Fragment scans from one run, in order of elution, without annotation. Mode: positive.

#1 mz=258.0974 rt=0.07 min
102.140;7
117.118;8
137.990;6
152.841;14
176.220;11
182.950;32
197.940;25
202.235;7
215.140;14
216.920;12
227.163;30
239.180;44
240.165;40
241.153;100

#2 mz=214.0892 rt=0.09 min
135.991;10
142.102;13
157.207;11
158.099;8
161.109;12
168.089;100
171.973;5
173.025;49
184.169;13
196.155;41
197.186;62

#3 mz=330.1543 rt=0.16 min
145.176;38
186.007;33
197.102;24
211.049;55
248.104;100
250.992;23
253.108;24
253.881;23
255.112;44
259.263;28
301.781;19
311.273;57
312.054;56
313.133;95

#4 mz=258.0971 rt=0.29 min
97.103;19
102.126;9
104.124;31
175.065;19
186.133;44
196.200;22
198.216;51
199.128;15
216.992;16
222.065;11
226.256;11
239.123;26
240.193;76
241.158;100

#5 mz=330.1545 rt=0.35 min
138.143;11
186.095;100
211.069;27
237.244;11
248.055;26
248.936;21
254.112;13
258.148;16
270.062;19
272.252;32
285.161;17
311.287;50
312.226;24
313.129;64

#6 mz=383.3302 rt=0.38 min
157.018;4
159.129;3
163.145;5
185.119;4
197.067;3
239.122;3
247.278;11
271.220;4
322.956;5
325.073;4
355.423;3
365.278;44
366.317;4
383.329;100

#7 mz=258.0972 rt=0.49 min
109.011;16
141.073;16
147.073;25
183.230;13
184.179;9
198.054;32
200.114;12
212.043;29
213.102;10
215.988;10
216.976;81
228.034;9
240.202;60
241.240;100

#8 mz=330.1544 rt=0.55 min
145.145;17
186.098;75
187.109;26
235.084;15
244.899;32
247.932;56
254.070;28
257.955;18
267.081;16
272.103;37
285.333;16
311.378;41
312.153;100
313.058;91

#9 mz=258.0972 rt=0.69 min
104.114;14
170.126;14
175.163;11
190.130;12
212.089;16
213.184;37
214.201;19
215.785;48
217.006;52
229.124;22
229.778;10
239.185;11
240.254;100
241.045;74

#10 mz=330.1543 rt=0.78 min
145.111;32
186.099;51
197.105;16
211.167;19
244.989;23
248.125;56
268.176;16
272.202;27
274.157;24
287.071;16
289.042;17
311.379;18
312.266;100
313.190;93

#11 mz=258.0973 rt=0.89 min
186.046;52
199.255;40
200.151;21
202.183;24
212.104;25
214.120;17
216.135;21
216.988;28
222.047;19
235.066;16
239.184;14
240.303;65
241.221;100
242.811;14

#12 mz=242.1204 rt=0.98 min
88.038;50
121.102;29
123.106;30
177.131;18
182.093;92
199.003;21
200.004;27
207.166;21
222.011;17
223.200;36
224.246;37
225.223;100
226.184;24
242.124;63

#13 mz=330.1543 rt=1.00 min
186.063;100
211.144;25
242.077;21
245.015;41
248.130;19
249.174;19
255.253;17
258.117;21
268.222;18
270.114;49
272.062;25
273.023;17
295.048;19
313.215;63

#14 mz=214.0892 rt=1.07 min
95.114;13
130.947;8
157.080;23
168.113;26
170.217;10
173.025;4
182.014;10
189.031;12
196.135;100
197.251;60

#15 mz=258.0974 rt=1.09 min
81.089;18
139.145;20
156.116;17
178.070;16
186.155;51
187.024;14
197.135;80
199.042;25
199.928;26
216.837;71
229.906;34
234.968;20
240.303;100
241.191;62

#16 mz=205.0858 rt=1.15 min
109.127;6
145.040;4
147.033;38
149.113;100
163.140;5
164.053;25
176.064;9
177.050;4
187.145;24
188.144;12
203.048;5

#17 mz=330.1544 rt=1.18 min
186.102;100
211.097;19
244.907;31
254.107;25
255.054;22
258.088;35
270.123;17
285.242;20
288.951;19
294.071;19
295.245;18
311.373;32
312.288;36
313.201;43

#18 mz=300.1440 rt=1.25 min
93.099;5
106.042;5
109.124;8
135.156;28
237.993;10
239.991;9
241.136;11
242.166;8
255.974;25
265.277;8
277.089;13
280.201;5
282.099;100
283.214;96

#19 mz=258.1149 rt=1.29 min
127.958;6
136.973;5
149.160;8
170.214;11
186.034;26
197.095;9
198.183;35
198.907;6
215.982;23
216.926;14
226.095;11
239.061;29
240.232;58
241.223;100

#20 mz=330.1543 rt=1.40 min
145.160;28
186.087;53
188.135;13
244.849;39
247.971;51
249.002;29
250.995;18
267.192;19
270.072;23
270.999;16
272.255;26
273.062;16
312.320;100
313.173;68

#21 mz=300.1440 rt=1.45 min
106.005;7
135.115;12
136.108;9
168.072;15
199.182;9
237.862;18
239.246;12
240.084;8
241.948;7
252.076;9
257.939;12
259.073;26
282.298;100
283.095;87

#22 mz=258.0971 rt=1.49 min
116.087;24
152.140;9
174.110;11
185.899;62
198.042;22
200.176;11
210.162;22
212.206;12
213.135;16
223.172;12
230.233;16
236.061;20
240.129;71
241.097;100

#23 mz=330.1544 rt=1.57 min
186.199;54
187.157;22
247.119;22
248.065;100
253.970;25
255.083;31
269.174;26
270.055;23
273.099;30
285.229;48
288.120;27
288.899;34
313.260;95
321.279;25

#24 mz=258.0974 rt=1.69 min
136.171;13
140.161;16
141.182;12
175.166;21
198.023;14
214.103;21
215.878;32
216.840;57
226.086;14
230.177;50
234.928;18
241.220;100
242.141;17
249.071;23

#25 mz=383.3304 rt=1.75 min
81.082;7
145.192;6
157.167;11
163.106;9
183.211;5
197.247;5
215.102;5
247.273;12
253.154;9
299.028;5
323.175;16
324.249;11
325.235;5
365.272;100

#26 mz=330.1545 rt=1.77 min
145.079;43
181.117;29
186.056;100
241.074;25
245.043;65
248.077;71
254.095;52
255.175;40
273.243;36
274.130;24
288.859;64
294.163;41
312.213;93
313.303;79

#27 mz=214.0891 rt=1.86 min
57.982;39
97.083;5
99.123;10
114.083;10
124.907;23
131.037;8
135.142;6
153.170;29
154.109;21
157.142;23
173.048;70
196.159;100

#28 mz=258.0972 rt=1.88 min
106.072;16
151.079;16
157.129;11
159.088;10
160.960;11
162.078;14
184.205;18
200.106;10
202.182;14
212.187;11
216.946;24
239.278;43
240.269;81
241.125;100

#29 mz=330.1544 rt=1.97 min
186.165;96
227.172;24
244.955;44
248.169;36
252.006;23
258.182;27
269.307;24
270.332;33
272.201;42
286.104;22
288.922;43
311.307;66
312.115;100
313.132;98

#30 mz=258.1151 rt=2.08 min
81.062;9
83.096;14
97.083;14
158.102;42
168.019;10
185.877;8
217.009;67
222.196;19
223.067;18
226.227;11
230.157;24
231.223;13
240.227;100
241.132;70

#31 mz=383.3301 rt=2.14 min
81.117;11
157.114;16
163.138;29
175.169;9
239.178;7
257.315;12
271.228;12
285.002;10
299.219;7
301.043;9
323.053;12
355.383;8
365.295;100
366.290;18

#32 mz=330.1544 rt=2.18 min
145.102;17
211.080;19
228.149;19
253.086;16
269.973;55
272.229;17
285.754;26
286.980;52
288.253;51
288.953;23
295.135;16
312.196;100
313.266;97
321.128;42

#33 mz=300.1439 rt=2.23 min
135.175;5
168.117;11
181.109;12
215.948;5
225.235;7
254.194;19
255.323;8
256.030;17
258.324;13
259.103;8
281.166;23
282.160;63
283.142;100

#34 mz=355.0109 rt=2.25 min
239.175;8
245.246;10
247.195;10
249.296;9
267.168;12
281.297;16
293.001;42
294.905;43
297.199;19
309.082;70
311.107;10
323.149;89
336.974;100
347.047;15

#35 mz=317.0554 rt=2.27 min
201.105;20
202.119;24
255.125;11
257.099;42
271.068;57
273.170;9
275.337;9
282.147;11
284.162;9
289.021;29
298.246;21
299.185;100
300.135;19
302.139;10

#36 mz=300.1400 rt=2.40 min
219.214;2
241.277;6
254.172;3
264.211;2
270.195;2
283.199;100

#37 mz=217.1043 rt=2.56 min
114.143;21
132.091;12
133.105;8
150.913;25
155.072;85
157.196;11
158.030;22
161.137;6
173.216;100
175.103;7
176.056;18
185.230;24
198.095;7
199.124;83

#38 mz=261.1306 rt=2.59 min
155.134;14
159.196;13
170.145;14
178.866;87
201.158;61
204.215;11
215.099;43
219.237;18
226.124;9
228.081;9
229.126;28
233.182;17
243.185;100
244.108;9

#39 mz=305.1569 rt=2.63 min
142.953;9
173.065;13
179.146;9
208.930;10
215.138;10
217.040;31
222.992;34
245.067;26
246.179;8
259.193;35
261.232;12
273.072;59
277.144;8
287.125;100

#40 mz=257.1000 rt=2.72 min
131.101;6
159.081;100
175.176;6
183.128;5
187.056;3
193.100;9
195.167;4
196.071;6
197.170;10
199.115;3
221.147;3
225.205;10
238.141;3
239.187;33

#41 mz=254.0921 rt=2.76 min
104.140;6
129.010;6
134.043;6
184.117;16
195.202;27
206.989;6
208.038;14
209.172;7
211.132;6
218.085;17
222.096;49
235.149;17
236.192;100
237.127;27

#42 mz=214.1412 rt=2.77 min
114.119;38
132.155;10
139.082;15
148.027;12
154.123;42
158.050;33
161.063;9
171.186;15
178.107;31
182.062;100
183.234;24
185.086;16
196.238;90
197.180;67

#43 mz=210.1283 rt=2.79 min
100.112;2
120.982;3
138.992;2
149.079;5
150.085;18
151.092;6
163.117;3
164.122;3
182.191;2
191.089;27
192.095;100
193.102;47
193.132;34
208.069;2

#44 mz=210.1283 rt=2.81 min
150.009;2
168.038;3
191.132;27
192.115;100
193.089;44

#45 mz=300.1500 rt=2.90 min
199.075;12
241.143;37
255.112;100
257.114;11
271.144;16
283.107;47

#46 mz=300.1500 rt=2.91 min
203.214;9
241.139;13
255.139;2
257.163;5
259.134;10
277.036;2
282.121;5
283.135;100
300.146;36

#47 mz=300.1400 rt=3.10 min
240.095;3
241.122;6
255.231;6
282.165;6
283.087;100

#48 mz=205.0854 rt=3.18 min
132.907;26
157.083;25
163.096;37
163.963;26
164.920;100
177.094;26
187.083;27
188.070;54

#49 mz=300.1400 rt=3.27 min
114.141;3
169.117;27
172.109;2
200.136;2
223.215;2
227.147;2
240.137;3
241.112;3
254.213;4
255.190;5
256.145;2
259.010;4
282.215;17
283.087;100

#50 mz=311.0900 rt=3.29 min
151.118;5
155.134;4
175.161;12
195.100;10
219.156;4
251.157;4
255.174;5
260.957;4
264.125;4
267.243;5
275.311;11
279.252;8
283.251;4
293.203;100

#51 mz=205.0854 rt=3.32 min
122.934;21
147.836;22
159.117;42
164.920;100
188.069;39
203.060;28

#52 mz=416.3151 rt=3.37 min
119.122;22
263.141;21
334.207;12
356.027;19
357.207;49
358.127;11
359.428;11
370.363;15
373.187;10
374.073;14
381.339;14
397.448;18
398.336;68
399.255;100

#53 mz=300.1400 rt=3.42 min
183.150;4
199.012;2
226.239;3
241.003;2
242.120;3
255.309;4
258.142;2
258.942;4
272.242;3
282.313;14
283.097;79
300.140;100

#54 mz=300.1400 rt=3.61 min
173.207;4
191.012;3
238.131;3
240.253;5
243.048;3
243.974;2
253.239;4
254.223;4
256.229;3
259.054;4
272.263;5
282.089;26
283.171;100
284.065;3

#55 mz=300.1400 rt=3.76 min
224.156;6
225.282;8
228.149;5
239.102;5
239.883;5
241.130;10
247.253;5
257.128;5
259.103;10
264.158;5
272.222;12
281.212;8
282.101;53
283.041;100

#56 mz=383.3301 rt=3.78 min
145.038;5
157.181;11
159.126;5
161.174;5
239.191;7
247.290;12
257.307;7
295.349;6
320.286;23
323.137;10
325.238;10
327.220;17
365.271;100
366.226;30

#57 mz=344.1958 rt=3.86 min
85.076;28
183.132;11
244.205;6
262.950;12
270.267;6
284.295;30
285.203;100
297.788;5
299.156;11
309.216;7
312.225;11
326.229;62
327.136;96
327.786;6

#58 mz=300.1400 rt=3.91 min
223.091;2
240.164;2
255.191;3
282.271;10
283.097;100

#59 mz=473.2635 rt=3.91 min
93.036;15
105.136;16
119.855;15
256.964;22
347.655;15
357.147;100
391.174;39
437.340;37
455.354;31

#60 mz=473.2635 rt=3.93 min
357.138;10
391.413;26
413.176;26
415.049;48
417.273;14
419.426;10
427.384;27
429.124;18
431.057;9
437.325;54
441.418;8
454.708;46
455.451;100
456.286;18

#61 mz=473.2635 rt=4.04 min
199.145;7
223.216;7
320.863;8
357.339;14
391.109;7
413.078;22
414.991;36
419.384;10
436.126;7
437.367;42
454.656;32
455.387;100
464.083;11
464.975;7

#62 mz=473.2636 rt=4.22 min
343.137;6
357.149;13
365.366;6
377.413;13
379.295;10
391.302;6
413.296;10
414.954;23
417.328;6
419.440;8
427.311;10
437.254;61
455.372;100
456.295;6

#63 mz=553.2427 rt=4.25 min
115.037;7
115.954;7
144.127;6
176.038;6
191.019;6
225.121;6
279.917;6
369.182;16
371.166;11
429.099;6
435.163;6
439.128;28
493.068;8
495.190;100

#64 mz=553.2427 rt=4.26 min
433.277;2
467.379;3
481.085;8
492.265;2
493.098;8
494.352;3
495.206;100
495.836;4
509.215;3
516.827;7
517.699;4
534.702;11
535.572;16
544.761;3

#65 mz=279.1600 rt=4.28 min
149.023;100

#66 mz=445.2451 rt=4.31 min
95.084;14
121.100;11
197.081;21
214.240;11
300.146;27
329.246;21
341.017;18
385.179;15
385.309;15
399.323;23
406.335;10
409.307;53
427.320;95
445.244;100

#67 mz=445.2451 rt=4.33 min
307.366;6
315.329;9
333.142;7
363.073;8
385.170;17
387.122;9
391.389;8
399.241;7
409.291;38
426.655;6
427.338;100
428.258;7
429.183;62
436.819;6

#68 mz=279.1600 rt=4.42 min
95.085;4
149.023;100
169.885;2
192.043;2
279.158;3

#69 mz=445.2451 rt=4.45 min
106.965;23
126.982;18
177.883;17
211.143;27
217.024;20
245.045;23
359.028;23
385.177;27
409.308;38
427.320;86
439.516;22
445.246;100

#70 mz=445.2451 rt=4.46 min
329.179;7
333.177;5
362.829;6
385.164;24
387.129;13
399.320;13
401.157;9
404.126;5
409.281;35
426.300;11
427.253;100
428.206;10
429.073;58
436.801;5

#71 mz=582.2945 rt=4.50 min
488.680;4
495.151;100
497.061;3
522.055;5
523.125;3
524.130;5
525.099;3
546.020;4
563.414;13
564.336;9
565.279;4
573.128;3

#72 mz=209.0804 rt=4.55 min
149.019;100
167.011;51
189.950;2
191.039;69

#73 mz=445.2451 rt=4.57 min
315.066;11
329.113;10
333.224;14
346.084;7
363.126;9
368.732;16
385.129;15
386.996;24
409.438;32
426.755;52
427.393;100
428.322;9
429.189;82
436.853;21

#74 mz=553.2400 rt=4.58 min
107.854;5
142.825;5
151.094;6
158.816;6
167.057;6
234.285;7
239.060;6
334.191;6
354.933;6
391.144;6
409.100;7
439.125;17
495.190;100
553.244;11

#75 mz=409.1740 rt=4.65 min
133.111;14
283.181;16
295.213;16
348.414;16
349.209;22
350.814;26
363.260;19
365.158;20
367.357;11
373.206;28
374.447;9
390.469;36
391.403;100
392.359;11

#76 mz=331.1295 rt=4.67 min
175.107;56
181.118;8
186.075;8
227.056;5
231.102;35
249.073;9
253.105;13
255.104;6
271.038;9
275.095;100
289.196;6
295.177;5
303.073;4
313.255;39

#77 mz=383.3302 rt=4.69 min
157.197;8
159.167;5
163.214;6
175.127;5
253.152;9
309.225;4
313.347;4
323.068;11
325.016;6
338.861;4
347.002;6
365.323;60
366.374;11
383.326;100

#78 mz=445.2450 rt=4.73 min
291.294;7
315.163;10
333.103;11
341.046;8
363.016;36
385.201;36
386.941;24
399.333;20
401.395;12
403.431;7
409.260;51
427.350;99
429.002;100
436.810;21

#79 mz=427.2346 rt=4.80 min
185.101;63
203.171;22
269.232;12
297.284;26
315.236;100
333.957;16
345.037;9
367.126;7
368.096;5
369.003;7
386.205;5
399.374;4
409.250;60
410.319;33

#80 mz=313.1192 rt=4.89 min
83.039;42
111.107;3
123.063;4
175.014;22
181.186;3
227.196;8
231.029;4
239.270;11
253.034;9
257.082;100
271.100;5
281.305;3
283.134;5
295.163;17

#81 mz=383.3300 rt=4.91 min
157.112;12
163.183;14
175.143;6
213.233;6
225.239;7
269.042;8
271.255;7
309.263;6
323.116;22
325.362;6
347.175;8
355.438;10
365.359;100
366.385;25

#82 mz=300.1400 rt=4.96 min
90.082;13
127.948;14
195.027;16
207.103;20
214.159;47
216.909;14
229.144;13
240.112;54
242.101;47
246.024;24
255.215;46
259.740;28
283.253;100
291.272;77

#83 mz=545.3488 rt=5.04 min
96.080;100
97.084;26
108.007;7
139.999;6
184.074;11
278.253;6
345.134;15
371.163;27
394.091;8
440.904;6
485.097;17
487.138;10
489.116;10
527.308;9

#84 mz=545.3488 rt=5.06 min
387.244;18
444.040;14
478.339;20
484.460;19
485.156;98
487.026;50
488.188;35
489.215;41
501.017;22
510.254;13
526.438;43
527.350;100
528.162;28
536.759;16

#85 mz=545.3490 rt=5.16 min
387.185;17
444.805;42
473.004;14
478.099;38
478.794;33
485.077;71
487.009;39
489.235;16
501.084;32
509.168;39
526.419;30
527.399;100
528.318;20
536.562;64

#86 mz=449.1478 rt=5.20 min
356.076;18
356.768;3
367.020;2
389.165;6
393.063;100
403.348;5
412.492;3
413.354;15
430.438;9
431.348;67
432.435;3
440.384;3

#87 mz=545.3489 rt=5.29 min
253.994;13
345.262;14
403.103;14
463.038;14
474.301;23
475.355;14
478.305;90
485.140;23
487.344;17
500.944;16
509.365;25
526.524;39
527.498;100
537.022;40

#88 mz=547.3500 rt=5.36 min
279.271;5
362.345;4
371.157;6
373.378;4
487.154;11
488.265;5
489.202;5
499.310;5
503.186;6
528.595;29
529.417;80
530.304;100
538.323;4
541.092;5

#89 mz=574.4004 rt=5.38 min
277.083;18
399.248;17
417.264;17
488.661;16
493.077;13
507.451;76
515.052;14
529.628;27
537.422;17
538.423;17
555.413;69
556.408;100
557.337;56
565.268;29

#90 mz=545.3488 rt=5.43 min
333.674;38
341.378;20
387.359;17
389.421;13
445.052;22
463.129;55
478.420;100
483.246;13
485.277;29
487.086;21
518.852;12
524.164;13
527.305;93
529.214;37

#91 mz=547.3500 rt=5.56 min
177.230;3
279.205;5
371.261;5
373.441;2
403.281;2
487.180;9
488.242;4
489.202;5
505.116;2
511.406;8
528.608;34
529.436;100
530.336;80
538.517;6

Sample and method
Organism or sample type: Homo sapiens
MS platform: LTQ Velos ETD
Preparation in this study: Plasma extracted with MPLEx (chloroform/methanol 2:1); lipids analysed by UPLC CSH column, ESI positive mode, Velos-ETD Orbitrap with HCD/CID fragmentation.
Study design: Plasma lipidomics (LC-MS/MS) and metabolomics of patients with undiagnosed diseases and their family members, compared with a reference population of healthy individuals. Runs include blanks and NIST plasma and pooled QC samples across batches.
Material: blood plasma
Clinical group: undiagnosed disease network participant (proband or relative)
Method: LC-MS/MS lipidomics, positive mode
Study: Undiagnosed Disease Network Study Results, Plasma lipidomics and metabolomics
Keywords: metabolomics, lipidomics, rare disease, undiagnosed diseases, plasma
